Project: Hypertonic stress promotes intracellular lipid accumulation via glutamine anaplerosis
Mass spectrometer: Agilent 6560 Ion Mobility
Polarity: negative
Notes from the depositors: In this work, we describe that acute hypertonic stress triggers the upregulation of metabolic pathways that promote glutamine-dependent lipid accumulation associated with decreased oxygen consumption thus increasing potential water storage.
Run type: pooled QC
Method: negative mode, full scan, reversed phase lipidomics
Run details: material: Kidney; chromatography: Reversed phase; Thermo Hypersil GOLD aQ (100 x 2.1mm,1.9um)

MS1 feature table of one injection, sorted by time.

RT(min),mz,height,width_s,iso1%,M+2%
16.96,286.9985,1.8e4,118,-,-
16.96,555.0234,1.4e4,446,-,-
16.96,305.0201,1.3e4,41,-,-
16.96,347.0066,1.3e4,115,-,-
16.96,250.9943,1.3e4,8,-,-
16.96,265.0091,1.1e4,8,-,-
16.97,304.9976,1.5e4,14,-,-
16.99,230.9873,2.0e4,106,-,-
16.99,244.9909,1.9e4,5,-,-
16.99,186.9994,1.0e4,74,-,-
16.99,251.0092,1.0e4,8,-,-
16.99,1396.9309,9.2e3,20,-,-
17.01,741.0406,1.4e4,449,-,-
17.02,1421.9446,2.4e4,18,86,-
17.02,1447.9601,2.0e4,19,82,-
17.02,585.0277,1.3e4,448,-,-
17.02,763.0435,1.2e4,454,-,-
17.02,1083.0694,9.5e3,383,-,-
17.04,284.9998,1.5e4,68,-,-
17.04,917.8876,1.3e4,13,-,-
17.04,252.9907,1.0e4,55,-,-
17.06,966.7875,2.3e4,9,79,-
17.06,545.0223,1.5e4,396,-,-
17.06,575.0280,1.4e4,420,-,-
17.06,369.0334,1.1e4,34,-,-
17.06,1089.0670,9.8e3,397,-,-
17.06,1161.0749,8.3e3,384,-,-
17.06,1141.0730,8.1e3,33,-,-
17.06,1183.0770,7.6e3,9,-,-
17.06,1165.0731,7.6e3,7,-,-
17.07,942.7105,1.6e4,26,-,-
17.07,1473.9767,8.2e3,8,-,-
17.07,1179.0743,7.7e3,7,-,-
17.09,244.9853,1.8e4,15,-,-
17.09,369.0043,1.8e4,72,-,-
17.09,693.0324,1.4e4,10,-,-
17.09,263.0015,1.3e4,33,-,-
17.09,1077.0673,1.0e4,396,-,-
17.09,1137.0735,7.7e3,10,-,-
17.11,194.9892,2.4e4,446,-,-
17.11,313.0053,1.6e4,441,-,-
17.11,337.0068,1.4e4,10,-,-
17.11,491.0195,1.4e4,154,-,-
17.11,210.9999,9.8e3,49,-,-
17.11,1201.0810,7.7e3,11,-,-
17.12,639.0344,1.4e4,448,-,-
17.12,844.6085,1.2e4,299,-,-
17.12,963.0604,1.1e4,438,-,-
17.12,261.0014,8.9e3,7,-,-
17.14,433.0136,1.9e4,162,-,-
17.14,389.0097,1.6e4,129,-,-
17.14,403.0115,1.6e4,452,-,-
17.14,245.0020,1.4e4,11,-,-
17.14,264.9907,1.4e4,4,-,-
17.14,631.0262,1.3e4,134,-,-
17.14,303.0030,1.3e4,56,-,-
17.14,337.0270,1.2e4,17,-,-
17.14,212.9975,1.1e4,69,-,-
17.14,222.9998,1.0e4,20,-,-
17.14,265.0083,9.7e3,4,-,-
17.14,1055.0689,9.5e3,396,-,-
17.14,240.9900,9.1e3,10,-,-
17.16,835.0499,1.3e4,450,-,-
17.16,877.0528,1.2e4,454,-,-
17.16,943.7160,9.9e3,16,-,-
17.16,1187.0779,7.8e3,42,-,-
17.17,968.8012,1.4e4,12,-,-
17.17,839.0494,1.3e4,456,-,-
17.17,1177.0738,7.8e3,36,-,-
17.19,849.0517,1.2e4,449,-,-
17.19,215.0921,9.7e3,22,-,-
17.19,1139.0729,8.7e3,37,-,-
17.19,1169.0775,7.7e3,12,-,-
17.21,1010.8135,2.1e4,8,71,-
17.21,421.0126,1.6e4,426,-,-
17.21,471.0163,1.6e4,440,-,-
17.21,621.0326,1.4e4,449,-,-
17.21,264.9959,1.3e4,7,-,-
17.21,749.0433,1.2e4,450,-,-
17.22,280.9976,2.0e4,444,-,-
17.22,887.7198,1.7e4,24,59,-
17.22,250.9940,1.2e4,16,-,-
17.22,1394.9111,1.0e4,32,-,-
17.22,1171.0778,7.8e3,24,-,-
17.24,319.0020,2.1e4,444,-,-
17.24,465.0174,1.9e4,444,-,-
17.24,304.9975,1.4e4,10,-,-
17.24,813.0484,1.3e4,449,-,-
17.24,260.9957,1.1e4,8,-,-
17.24,947.0581,1.1e4,446,-,-
17.24,994.9351,9.7e3,56,-,-
17.24,1400.9563,8.7e3,6,-,-
17.24,1175.0750,7.9e3,39,-,-
17.26,737.0415,1.5e4,444,-,-
17.26,1345.9143,1.4e4,22,-,-
17.26,489.2717,7.6e3,7,-,-
17.27,531.0148,1.6e4,125,-,-
17.27,661.0343,1.6e4,446,-,-
17.27,336.9990,1.5e4,17,-,-
17.27,641.0330,1.4e4,323,-,-
17.27,775.0439,1.4e4,445,-,-
17.27,214.9956,1.1e4,78,-,-
17.27,644.9603,1.1e4,14,-,-
17.27,1063.0669,9.3e3,386,-,-
17.27,1165.0741,7.6e3,7,-,-
17.29,301.0042,1.6e4,36,-,-
17.29,873.8612,1.5e4,18,73,-
17.29,427.0149,1.4e4,37,-,-
17.29,941.0584,1.2e4,436,-,-
17.29,271.0036,1.1e4,20,-,-
17.29,251.0094,1.0e4,16,-,-
17.29,1125.0730,8.7e3,59,-,-
17.31,254.9875,1.6e4,31,-,-
17.31,589.0296,1.4e4,450,-,-
17.31,867.0527,1.3e4,451,-,-
17.31,1346.9197,1.2e4,18,-,-
17.31,917.0560,1.1e4,442,-,-
17.31,1155.0744,9.4e3,30,-,-
17.31,222.9977,8.8e3,24,-,-
17.31,185.0815,8.0e3,34,-,-
17.32,345.0059,1.5e4,370,-,-
17.32,918.7057,1.1e4,20,-,-
17.32,266.9986,1.0e4,10,-,-
17.32,1065.0674,9.8e3,384,-,-
17.32,357.1900,8.8e3,9,-,-
17.32,1163.0724,8.3e3,70,-,-
17.34,845.8537,8.6e3,6,-,-
17.36,257.1385,8.6e3,14,-,-
17.37,661.6853,1.7e4,22,47,-
17.37,1025.8219,1.3e4,7,-,-
17.37,243.1231,8.9e3,10,-,-
17.37,355.2848,8.5e3,8,-,-
17.39,285.2063,1.1e4,332,-,-
17.39,243.1596,1.1e4,472,-,-
17.39,201.1126,9.6e3,30,-,-
17.41,1475.9932,9.2e3,17,99,-
17.42,369.1923,9.0e3,14,-,-
17.44,297.2429,8.0e3,7,-,-
17.44,327.2532,7.9e3,13,-,-
17.47,1449.9749,2.2e4,34,84,-
17.47,267.0048,1.1e4,15,-,-
17.49,244.9857,1.9e4,23,-,-
17.49,594.4108,1.5e4,214,51,-
17.49,675.6982,1.3e4,36,-,-
17.51,1385.9461,8.9e3,10,-,-
17.51,1157.0782,8.4e3,325,-,-
17.51,317.1596,7.6e3,14,-,-
17.52,269.0005,1.8e4,445,-,-
17.52,245.0018,1.4e4,23,-,-
17.52,779.0452,1.3e4,447,-,-
17.52,694.9577,1.2e4,90,-,-
17.52,973.0596,1.1e4,445,-,-
17.52,329.1602,1.0e4,353,-,-
17.52,202.9944,8.4e3,10,-,-
17.54,330.9960,2.0e4,145,-,-
17.54,299.0002,1.7e4,133,-,-
17.54,629.0314,1.6e4,447,-,-
17.54,751.0425,1.4e4,444,-,-
17.54,581.0232,1.4e4,14,-,-
17.54,755.0428,1.4e4,449,-,-
17.54,809.0467,1.3e4,449,-,-
17.54,304.9968,1.3e4,14,-,-
17.54,266.9876,1.2e4,8,-,-
17.54,251.0018,1.1e4,32,-,-
17.54,207.0053,8.5e3,6,-,-
17.54,1153.0765,8.0e3,28,-,-
17.55,848.6731,2.1e4,43,60,-
17.55,380.9994,1.8e4,148,-,-
17.55,794.9503,1.7e4,106,-,-
17.55,475.0184,1.5e4,446,-,-
17.55,689.0378,1.4e4,451,-,-
17.55,805.0462,1.3e4,453,-,-
17.55,273.0086,1.3e4,24,-,-
17.55,284.9982,1.3e4,12,-,-
17.55,212.9967,1.2e4,32,-,-
17.55,263.0032,1.2e4,27,-,-
17.55,987.0601,1.0e4,440,-,-
17.57,485.0174,1.5e4,449,-,-
17.57,231.0034,1.4e4,152,-,-
17.57,292.9975,1.3e4,21,-,-
17.57,305.0198,1.1e4,14,-,-
17.57,186.9994,1.0e4,23,-,-
17.57,166.9935,7.9e3,24,-,-
17.59,783.0452,1.3e4,443,-,-
17.59,799.0478,1.3e4,465,-,-
17.59,644.9613,1.1e4,10,-,-
17.59,1007.0638,1.0e4,400,-,-
17.59,1009.0644,9.7e3,398,-,-
17.59,199.0004,8.1e3,6,-,-
17.60,361.0082,1.6e4,450,-,-
17.60,493.0208,1.6e4,314,-,-
17.60,697.0380,1.5e4,445,-,-
17.60,431.0048,1.5e4,28,-,-
17.60,744.9543,1.4e4,105,-,-
17.60,713.0374,1.4e4,445,-,-
17.60,859.0511,1.3e4,426,-,-
17.60,474.2849,1.3e4,206,-,-
17.60,969.0603,1.0e4,440,-,-
17.60,1027.0650,1.0e4,437,-,-
17.60,991.0624,1.0e4,439,-,-
17.60,1119.0711,9.2e3,382,-,-
17.60,1141.0763,8.7e3,327,-,-
17.60,1189.0782,8.3e3,52,-,-
17.60,1191.0781,7.8e3,26,-,-
17.62,789.0456,1.4e4,449,-,-
17.62,329.0044,1.4e4,241,-,-
17.62,647.0333,1.4e4,447,-,-
17.62,817.0488,1.3e4,450,-,-
17.62,911.0563,1.2e4,453,-,-
17.62,1115.0719,9.2e3,389,-,-
17.62,229.0073,8.6e3,70,-,-
17.62,1344.9106,7.8e3,18,-,-
17.64,944.9389,2.2e4,95,-,-
17.64,844.9460,2.0e4,107,-,-
17.64,280.9834,1.9e4,9,-,-
17.64,561.0273,1.6e4,448,-,-
17.64,673.0359,1.5e4,446,-,-
17.64,701.0373,1.5e4,448,-,-
17.64,739.0420,1.4e4,500,-,-
17.64,769.0443,1.3e4,447,-,-
17.64,795.0447,1.3e4,181,-,-
17.64,953.0590,1.1e4,439,-,-
17.64,1031.0621,1.0e4,408,-,-
17.64,1165.0763,7.9e3,62,-,-
17.64,178.9946,7.8e3,14,-,-
17.64,1181.0762,7.6e3,15,-,-
17.65,894.9427,2.3e4,28,-,-
17.65,543.0257,1.5e4,403,-,-
17.65,627.0309,1.4e4,448,-,-
17.65,653.0353,1.4e4,451,-,-
17.65,1447.9591,1.4e4,25,89,-
17.65,671.0329,1.3e4,14,-,-
17.65,699.4784,1.3e4,24,-,-
17.65,712.4868,1.1e4,11,-,-
17.65,1171.0798,8.5e3,110,-,-
17.67,1421.9431,2.0e4,25,90,-
17.67,619.0298,1.5e4,442,-,-
17.67,709.0377,1.4e4,447,-,-
17.67,717.0409,1.4e4,450,-,-
17.67,571.0276,1.3e4,451,-,-
17.67,807.0468,1.3e4,455,-,-
17.67,1085.0701,9.6e3,381,-,-
17.69,595.0216,1.5e4,76,-,-
17.69,457.0160,1.5e4,446,-,-
17.69,617.0301,1.4e4,446,-,-
17.69,933.0571,1.1e4,445,-,-
17.69,977.0612,1.1e4,436,-,-
17.69,1075.0663,9.4e3,390,-,-
17.69,1131.0720,9.4e3,388,-,-
17.69,1091.0677,9.3e3,386,-,-
17.69,1151.0743,8.4e3,74,-,-
17.69,205.0065,8.3e3,12,-,-
17.70,284.9996,1.4e4,41,-,-
17.70,635.0330,1.3e4,448,-,-
17.70,861.0518,1.3e4,374,-,-
17.70,266.9991,1.1e4,19,-,-
17.70,967.0593,1.1e4,445,-,-
17.72,785.0461,1.4e4,439,-,-
17.72,264.9910,1.3e4,56,-,-
17.72,1375.9524,1.3e4,20,-,-
17.72,899.0553,1.2e4,451,-,-
17.72,1021.0648,1.0e4,397,-,-
17.72,1069.0687,9.9e3,367,-,-
17.72,219.0031,9.9e3,40,-,-
17.74,539.0246,1.4e4,448,-,-
17.74,891.0535,1.1e4,450,-,-
17.74,975.0603,1.1e4,441,-,-
17.74,699.9845,1.0e4,23,-,-
17.74,271.0003,9.8e3,14,-,-
17.74,1079.0683,9.4e3,393,-,-
17.74,214.9952,9.0e3,32,-,-
17.74,1097.0712,8.8e3,366,-,-
17.74,1173.0773,8.2e3,77,-,-
17.74,1177.0770,7.8e3,53,-,-
17.75,513.0212,1.5e4,451,-,-
17.75,655.0348,1.4e4,448,-,-
17.75,599.0274,1.3e4,446,-,-
17.75,304.9977,1.3e4,10,-,-
17.75,885.0539,1.2e4,448,-,-
17.75,943.0583,1.1e4,449,-,-
17.75,923.0568,1.1e4,451,-,-
17.75,305.0202,1.1e4,10,-,-
17.75,255.0038,1.0e4,16,-,-
17.75,233.0040,8.6e3,20,-,-
17.75,232.9850,8.2e3,11,-,-
17.77,242.9906,1.7e4,172,-,-
17.77,577.0266,1.5e4,446,-,-
17.77,254.9875,1.3e4,16,-,-
17.77,793.0456,1.3e4,446,-,-
17.77,957.0586,1.1e4,451,-,-
17.77,216.9936,1.1e4,12,-,-
17.77,252.9906,1.1e4,40,-,-
17.77,961.0600,1.1e4,443,-,-
17.77,1051.0662,9.6e3,399,-,-
17.77,1145.0734,8.9e3,383,-,-
17.77,1235.0814,8.1e3,8,-,-
17.79,246.9999,1.5e4,152,-,-
17.79,294.9968,1.4e4,61,-,-
17.79,865.0524,1.2e4,448,-,-
17.79,889.0537,1.2e4,449,-,-
17.79,989.0611,1.1e4,435,-,-
17.79,1135.0733,8.3e3,354,-,-
17.79,1175.0775,8.1e3,37,-,-
17.79,166.9936,8.0e3,7,-,-
17.80,343.0046,1.4e4,191,-,-
17.80,279.0016,1.2e4,94,-,-
17.80,994.9357,1.1e4,24,-,-
17.80,210.9995,9.9e3,25,-,-
17.80,222.9993,8.8e3,11,-,-
17.82,743.0413,1.4e4,449,-,-
17.82,264.9960,1.2e4,18,-,-
17.82,387.2011,7.8e3,22,-,-
17.84,885.8987,2.0e4,22,60,-
17.84,915.9083,8.2e3,18,-,-
17.84,111.0449,8.1e3,11,-,-
17.84,1215.0845,7.6e3,14,-,-
17.85,271.1906,1.1e4,369,-,-
17.85,689.7155,8.0e3,13,-,-
17.87,257.1750,8.8e3,25,-,-
17.92,1478.0104,8.9e3,24,94,-
17.95,1413.9778,2.0e4,19,82,40
17.95,1439.9946,9.1e3,12,87,-
17.99,229.1438,1.2e4,424,-,-
18.00,273.1339,1.6e4,463,-,-
18.02,299.1491,9.9e3,16,-,-
18.02,111.0449,8.4e3,20,-,-
18.04,357.1898,9.0e3,37,-,-
18.04,327.2531,8.4e3,22,-,-
18.04,373.1859,8.3e3,18,-,-
18.04,355.2843,8.0e3,15,-,-
18.04,369.1923,7.6e3,17,-,-
18.05,313.2376,1.0e4,65,-,-
18.05,215.1282,8.0e3,24,-,-
18.05,489.2712,8.0e3,14,-,-
18.07,703.7321,1.4e4,31,57,-
18.09,474.2849,1.2e4,196,-,-
18.09,1163.0756,8.2e3,290,-,-
18.10,681.0343,1.4e4,453,-,-
18.10,925.0577,1.2e4,442,-,-
18.10,255.0048,1.1e4,21,-,-
18.10,1025.0653,9.7e3,430,-,-
18.10,1127.0742,8.6e3,300,-,-
18.12,794.9509,1.0e4,22,-,-
18.12,222.9998,9.0e3,14,-,-
18.14,944.9395,2.5e4,145,-,-
18.14,369.0027,1.7e4,59,-,-
18.14,399.0114,1.7e4,446,-,-
18.14,597.0281,1.6e4,451,-,-
18.14,665.0352,1.5e4,445,-,-
18.14,837.0494,1.3e4,348,-,-
18.14,305.0057,1.2e4,21,-,-
18.14,251.0020,1.1e4,18,-,-
18.14,1244.9186,1.1e4,165,-,-
18.14,1294.9150,1.1e4,160,-,-
18.14,1011.0636,1.0e4,437,-,-
18.14,185.0274,9.9e3,57,-,-
18.14,1159.0764,9.5e3,381,-,-
18.14,1173.0802,8.3e3,88,-,-
18.14,431.2276,7.9e3,28,-,-
18.15,517.0199,1.5e4,446,-,-
18.15,777.0436,1.3e4,453,-,-
18.15,265.0087,9.7e3,36,-,-
18.15,1113.0726,9.0e3,376,-,-
18.15,201.1126,8.8e3,28,-,-
18.15,1169.0789,7.8e3,93,-,-
18.17,845.0498,1.2e4,445,-,-
18.17,907.0558,1.2e4,501,-,-
18.17,983.0612,1.0e4,441,-,-
18.17,714.0128,1.0e4,17,-,-
18.17,1195.0793,8.1e3,14,-,-
18.17,1153.0778,7.9e3,53,-,-
18.17,1203.0838,7.8e3,28,-,-
18.18,299.0005,1.5e4,56,-,-
18.18,791.0449,1.3e4,444,-,-
18.18,1044.9327,1.2e4,278,-,-
18.18,895.0537,1.2e4,454,-,-
18.18,1194.9220,1.1e4,274,-,-
18.18,229.0075,9.9e3,40,-,-
18.18,1071.0687,9.5e3,394,-,-
18.18,212.9964,8.5e3,10,-,-
18.18,206.9881,7.8e3,8,-,-
18.20,491.0184,1.4e4,300,-,-
18.20,787.0454,1.3e4,450,-,-
18.20,263.0022,1.3e4,38,-,-
18.20,327.0046,1.2e4,5,-,-
18.20,995.0619,1.1e4,432,-,-
18.20,1039.0664,9.9e3,393,-,-
18.20,1095.0690,9.1e3,382,-,-
18.22,1449.9749,1.8e4,27,91,-
18.22,713.4939,1.5e4,22,-,-
18.22,771.0447,1.4e4,449,-,-
18.22,819.0480,1.3e4,438,-,-
18.22,735.0426,1.3e4,446,-,-
18.22,855.0504,1.3e4,446,-,-
18.22,1144.9256,1.1e4,278,-,-
18.22,1457.0272,1.1e4,15,-,-
18.22,1023.0647,1.0e4,397,-,-
18.22,1191.0803,8.3e3,73,-,-
18.23,273.0075,1.4e4,39,-,-
18.23,753.0436,1.4e4,448,-,-
